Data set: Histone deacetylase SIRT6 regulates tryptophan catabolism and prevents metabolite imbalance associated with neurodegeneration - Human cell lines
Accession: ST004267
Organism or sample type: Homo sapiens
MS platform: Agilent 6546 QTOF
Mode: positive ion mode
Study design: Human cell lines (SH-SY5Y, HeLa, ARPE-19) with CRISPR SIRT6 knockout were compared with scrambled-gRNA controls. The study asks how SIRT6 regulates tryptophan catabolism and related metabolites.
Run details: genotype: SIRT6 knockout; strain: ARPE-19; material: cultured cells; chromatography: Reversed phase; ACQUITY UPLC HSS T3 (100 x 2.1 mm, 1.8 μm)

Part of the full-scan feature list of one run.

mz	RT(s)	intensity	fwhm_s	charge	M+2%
374.036	106	3.2e5	5	-	-
859.049	106	2.1e5	6	1	15
881.031	106	1.8e5	5	1	12
637.155	106	1.7e5	5	-	-
118.086	108	6.3e6	9	1	1
527.102	108	2.8e5	4	-	-
229.154	108	2.2e5	6	1	-
549.084	108	2.0e5	4	-	-
198.038	109	1.5e7	5	1	1
176.055	109	4.1e6	6	1	1
373.085	109	3.2e6	5	1	-
214.011	109	1.9e6	5	-	-
293.134	109	1.0e6	5	1	-
220.019	109	7.3e5	6	1	-
395.067	109	6.1e5	5	-	-
412.045	109	6.0e5	5	-	-
390.064	109	5.2e5	4	-	-
158.045	109	4.5e5	6	-	-
134.045	109	4.0e5	6	-	-
727.013	109	3.3e5	6	1	-
241.154	109	2.9e5	6	1	-
417.048	109	2.2e5	5	-	-
434.027	109	1.8e5	4	-	-
235.993	109	1.6e5	6	-	-
215.016	110	3.6e6	5	1	2
236.998	110	4.3e5	5	1	-
230.990	110	3.9e5	5	1	-
150.058	110	3.5e5	5	-	-
743.992	110	1.6e5	5	1	-
529.984	111	9.5e5	11	1	4
131.118	111	6.0e5	5	-	-
152.032	113	4.2e6	6	1	1
281.074	113	8.6e5	5	1	-
259.092	113	8.1e5	6	1	3
551.966	113	5.0e5	23	1	3
450.018	113	3.8e5	6	1	-
174.014	113	3.7e5	6	-	-
303.056	113	2.7e5	4	-	-
168.005	113	2.5e5	5	-	-
209.990	113	2.3e5	5	-	-
